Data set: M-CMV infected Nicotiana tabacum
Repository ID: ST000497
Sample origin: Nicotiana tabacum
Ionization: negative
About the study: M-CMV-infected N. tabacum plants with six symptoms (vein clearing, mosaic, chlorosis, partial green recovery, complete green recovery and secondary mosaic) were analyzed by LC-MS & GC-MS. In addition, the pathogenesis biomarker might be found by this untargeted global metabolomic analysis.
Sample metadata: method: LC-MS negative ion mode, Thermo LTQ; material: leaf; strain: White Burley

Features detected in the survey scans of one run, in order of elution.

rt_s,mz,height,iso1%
261,257.1,2.7e3,-
261,513.5,9.7e2,-
261,652.3,9.0e2,-
261,846.9,8.3e2,-
262,236.2,5.3e3,27
262,445.3,2.0e3,44
262,259.1,1.1e3,-
262,334.6,1.5e3,-
262,317.6,1.1e3,-
262,778.1,8.2e2,-
263,835.4,3.2e3,67
263,111.1,2.3e3,-
263,323.3,1.7e3,-
263,415.2,8.6e2,-
263,531.4,1.6e3,-
263,272.9,1.3e3,-
263,371.1,1.0e3,-
263,517.2,1.0e3,-
263,684.6,8.9e2,-
263,479.3,8.3e2,-
263,222.2,8.2e2,-
264,579.4,1.2e3,-
264,541.0,1.1e3,-
264,660.2,3.6e3,52
264,681.5,3.0e3,-
264,434.8,2.6e3,-
264,367.2,1.7e3,-
264,392.1,1.4e3,-
265,413.0,5.7e3,24
265,365.2,3.8e3,32
265,658.0,2.0e3,-
265,409.3,1.8e3,38
265,359.0,1.5e3,-
265,457.3,1.4e3,48
265,723.0,1.4e3,-
265,716.3,1.3e3,-
265,683.5,1.2e3,-
265,444.6,1.1e3,-
265,870.8,1.1e3,-
265,82.1,9.0e2,-
265,704.6,8.5e2,-
265,671.5,2.8e3,36
265,659.3,2.5e3,-
265,178.3,2.2e3,-
265,725.5,1.6e3,-
265,669.4,1.1e3,-
265,658.5,1.0e3,-
265,646.6,8.3e2,-
265,825.4,6.0e3,53
265,401.3,5.8e3,-
265,847.3,2.0e3,65
265,314.4,1.3e3,-
265,176.1,1.2e3,-
265,473.2,1.1e3,-
265,869.3,1.1e3,-
265,841.6,8.4e2,-
266,281.2,6.1e3,-
266,799.4,2.0e3,60
266,96.1,1.9e3,-
266,535.2,1.1e3,-
266,425.3,9.6e2,-
266,715.2,2.6e3,-
267,309.3,7.3e3,-
267,327.3,6.8e3,-
267,569.0,5.5e3,26
267,531.4,5.0e3,-
267,160.2,2.5e3,-
267,390.3,1.3e3,-
267,465.3,1.3e3,46
267,943.3,8.7e2,-
267,504.7,8.5e2,-
268,362.2,1.4e3,-
268,666.4,1.2e3,-
268,688.4,1.1e3,-
268,624.4,1.1e3,60
268,389.1,1.1e3,-
268,363.2,1.1e3,-
268,471.5,1.0e3,-
268,808.6,8.8e2,-
268,623.3,8.7e2,-
268,583.5,8.3e2,-
268,554.5,8.2e2,-
268,532.4,5.1e3,27
268,726.6,1.2e3,-
268,721.3,1.1e3,-
268,589.1,1.0e3,-
268,505.4,9.8e2,-
269,521.4,3.5e3,-
269,395.2,1.9e3,-
269,439.1,1.8e3,-
269,588.5,1.2e3,-
269,348.3,1.2e3,-
269,349.2,1.1e3,-
269,582.4,9.3e2,-
269,210.2,8.6e2,-
269,591.3,8.2e2,-
269,305.2,6.7e3,-
269,306.6,4.4e3,-
269,571.1,2.7e3,-
269,400.9,1.2e3,-
269,643.4,1.1e3,-
269,391.2,1.1e3,-
269,675.5,8.9e2,-
269,792.3,8.7e2,-
269,248.0,8.4e2,-
270,629.2,2.7e3,31
270,708.4,1.7e3,-
270,287.2,1.4e3,-
270,264.5,1.3e3,-
270,536.1,9.8e2,-
270,873.4,8.7e2,76
270,801.4,1.4e3,-
270,267.2,1.0e3,-
270,719.2,9.4e2,-
270,447.3,8.7e2,-
270,497.2,8.6e2,-
270,369.0,8.3e2,-
270,657.4,8.3e2,-
271,327.3,5.1e3,-
271,537.3,1.8e3,-
271,465.3,1.3e3,-
271,478.3,1.1e3,-
271,265.0,1.0e3,-
271,222.3,9.7e2,-
271,851.4,9.4e2,-
271,334.6,1.9e3,-
271,722.7,1.1e3,-
271,350.4,1.1e3,-
271,738.7,8.6e2,-
272,621.3,4.6e3,48
272,292.3,1.1e3,-
272,472.4,4.3e3,-
272,406.3,2.4e3,42
272,333.2,1.2e3,-
272,750.2,8.5e2,-
273,309.3,6.1e3,-
273,473.1,5.9e3,39
273,310.4,2.6e3,-
273,373.4,2.1e3,-
273,723.3,1.2e3,59
273,744.5,8.7e2,71
273,263.1,3.4e3,-
273,277.2,2.4e3,-
273,232.1,1.6e3,-
273,440.2,1.0e3,-
273,320.4,9.7e2,-
274,323.3,2.5e3,-
274,771.5,2.2e3,35
274,434.5,1.0e3,-
274,560.6,1.0e3,-
274,266.4,9.6e2,-
274,580.7,9.2e2,-
274,431.2,8.7e2,-
274,568.4,1.0e3,-
274,701.4,8.2e2,-
275,399.3,4.4e3,38
275,349.3,1.3e3,-
275,965.4,1.2e3,-
275,359.3,1.2e3,-
275,715.6,1.0e3,-
275,942.5,9.4e2,-
275,484.2,8.4e2,-
275,350.5,8.1e2,-
275,561.3,1.3e3,-
275,451.3,9.8e2,-
275,782.4,8.6e2,-
275,453.4,8.5e2,-
276,273.0,4.0e3,-
276,437.2,1.3e3,-
276,372.6,1.2e3,-
276,535.2,8.7e2,-
276,341.3,6.4e3,27
276,663.4,9.4e2,-
277,539.5,2.5e3,55
277,462.4,1.1e3,-
277,690.3,1.0e3,-
277,408.9,2.4e3,-
277,401.0,1.4e3,-
277,685.5,9.8e2,-
277,606.9,9.8e2,-
277,809.6,8.6e2,-
277,493.0,8.4e2,-
278,501.6,1.8e3,50
278,691.1,1.7e3,-
278,433.3,1.6e3,-
278,601.3,8.7e2,-
278,579.4,5.1e3,31
278,583.1,3.3e3,31
279,197.1,2.5e3,-
279,519.4,1.8e3,-
279,483.2,1.3e3,-
279,743.4,9.5e2,-
279,405.0,2.2e3,-
279,705.2,1.2e3,60
279,595.4,1.0e3,-
279,385.1,9.7e2,-
279,642.6,9.2e2,-
279,644.4,8.9e2,-
280,489.2,6.6e3,24
280,389.0,2.9e3,27
280,323.3,2.3e3,-
280,480.7,1.7e3,-
280,282.7,1.5e3,-
280,211.1,1.5e3,-
280,272.5,1.3e3,-
280,520.6,1.2e3,-
280,626.9,1.0e3,-
280,358.4,1.0e3,-
280,377.4,9.0e2,-
280,546.3,2.1e3,39
280,550.1,1.4e3,-
280,345.2,1.3e3,-
280,379.0,1.1e3,-
280,689.3,9.7e2,-
280,402.9,8.3e2,-
281,174.2,5.0e3,-
281,357.5,1.8e3,-
281,372.7,1.2e3,-
281,247.1,1.1e3,-
281,314.5,9.7e2,-
281,210.1,9.6e2,-
281,731.4,8.9e2,-
281,307.3,5.8e3,-
281,747.5,4.3e3,52
281,555.4,2.4e3,-
281,563.4,1.9e3,42
281,641.4,1.2e3,-
281,814.9,1.1e3,-
281,807.5,9.8e2,-
281,421.1,8.2e2,-
281,699.1,3.3e3,30
281,661.3,1.2e3,-
281,473.2,9.5e2,-
281,367.2,8.3e2,-
281,562.4,8.3e2,-
282,808.2,1.4e3,-
282,217.0,1.3e3,-
282,463.4,1.3e3,-
282,809.2,1.2e3,-
282,330.3,9.1e2,-
282,518.3,8.3e2,-
282,453.3,5.6e3,38
282,239.0,3.1e3,-
282,459.3,3.0e3,-
282,209.1,2.6e3,-
282,111.1,2.4e3,-
282,368.3,2.0e3,-
282,178.2,1.7e3,-
282,337.2,1.6e3,-
282,399.3,1.5e3,-
282,369.2,1.0e3,-
282,474.3,8.9e2,-
282,515.7,8.5e2,-
283,228.9,5.7e3,-
283,565.4,1.8e3,40
283,688.4,8.9e2,-
283,683.4,2.5e3,54
283,395.3,1.8e3,-
283,419.1,1.0e3,-
283,537.3,9.9e2,-
283,503.3,9.4e2,-
283,501.3,9.2e2,-
283,418.4,8.7e2,-
283,439.3,8.6e2,-
284,323.3,2.5e3,-
284,499.4,2.0e3,45
284,440.4,1.8e3,-
284,806.1,1.5e3,-
284,264.9,1.4e3,-
284,746.5,1.4e3,-
284,597.5,1.3e3,-
284,525.3,1.2e3,-
284,212.2,1.2e3,-
284,387.1,9.8e2,-
284,849.5,9.3e2,-
284,715.1,7.2e3,40
284,187.1,5.7e3,-
284,250.4,3.1e3,-
284,523.3,3.0e3,51
284,714.5,2.2e3,-
284,188.2,1.3e3,-
284,599.4,9.8e2,-
284,736.9,9.2e2,-
285,567.2,1.1e3,-
285,388.7,1.0e3,-
285,581.5,9.9e2,-
285,315.0,8.5e2,-
285,400.3,8.3e2,-
285,479.4,8.3e2,-
285,270.3,2.9e3,-
285,712.4,1.6e3,-
285,936.1,1.4e3,-
285,584.8,1.3e3,-
285,261.2,1.1e3,-
285,262.3,1.1e3,-
285,862.2,9.0e2,-
286,602.8,2.6e3,-
286,330.8,2.2e3,-
286,582.6,1.7e3,-
286,357.0,1.7e3,-
286,570.1,1.5e3,42
286,713.3,1.2e3,-
286,609.5,1.1e3,55
286,329.4,4.0e3,-
286,401.1,1.3e3,42
286,317.5,1.1e3,-
286,461.0,1.0e3,-
287,250.9,3.6e3,-
287,343.3,2.6e3,-
287,608.7,1.5e3,-
287,631.5,1.0e3,-
287,305.3,4.1e3,29
287,375.1,1.7e3,-
287,415.1,1.5e3,-
287,392.5,1.4e3,-
287,354.3,1.4e3,-
287,688.8,1.1e3,-
287,729.0,9.0e2,-
287,936.9,8.5e2,-
287,653.3,8.4e2,-
288,400.7,1.7e3,-
288,618.9,1.6e3,-
288,458.4,1.1e3,-
288,665.5,8.9e2,-
288,363.2,8.8e2,-
288,562.5,1.1e3,-
288,526.5,8.3e2,-
289,561.4,1.5e3,-
289,548.8,1.4e3,-
289,252.6,1.1e3,-
289,658.5,1.1e3,-
289,347.2,9.3e2,-
289,423.4,8.8e2,-
289,350.6,1.4e3,-
290,575.3,1.6e3,-
290,272.7,1.6e3,-
290,499.1,1.3e3,-
290,567.3,1.0e3,-
290,745.3,8.4e2,-
290,629.3,1.4e3,-
290,630.6,1.1e3,-
290,348.4,1.0e3,-
291,307.2,4.9e3,-
291,106.3,4.4e3,-
291,371.3,1.5e3,-
291,383.3,1.2e3,-
291,389.1,8.9e2,-
291,418.4,8.4e2,-
291,615.1,6.6e3,26
291,370.4,1.7e3,-
291,689.3,1.5e3,-
291,372.3,1.2e3,-
291,806.5,8.2e2,-
292,381.2,3.0e3,-
292,520.7,2.3e3,-
292,645.5,1.6e3,-
292,517.3,1.6e3,-
292,907.1,1.4e3,-
292,665.5,8.7e2,-
292,327.3,5.5e3,-
292,681.2,1.7e3,-
292,303.3,1.2e3,-
292,609.3,1.1e3,-
292,220.2,8.6e2,-
293,497.1,2.7e3,51
293,584.3,2.2e3,54
293,291.2,1.3e3,-
293,543.5,1.3e3,47
293,263.3,1.3e3,-
293,342.6,1.1e3,-
293,753.4,1.1e3,-
293,391.2,8.4e2,-
293,550.4,4.7e3,33
293,505.4,4.4e3,44
293,619.5,2.5e3,45
293,160.3,2.3e3,-
293,287.2,2.1e3,-
293,890.5,1.3e3,58
293,669.6,1.2e3,-
293,604.3,1.1e3,-
293,588.5,1.0e3,-
293,648.5,9.9e2,-
293,789.7,9.8e2,70
293,582.2,9.3e2,-
293,913.6,8.6e2,-
294,325.2,6.9e3,23
294,423.2,4.4e3,-
294,425.1,3.8e3,28
294,433.3,3.0e3,36
294,111.2,2.9e3,-
294,169.1,2.9e3,-
294,424.4,2.1e3,-
294,499.5,1.3e3,-
294,913.1,1.2e3,-
294,364.3,1.2e3,-
294,513.1,8.9e2,-
294,491.2,3.1e3,38
294,381.2,2.1e3,-
294,500.3,1.9e3,-
294,335.2,1.3e3,-
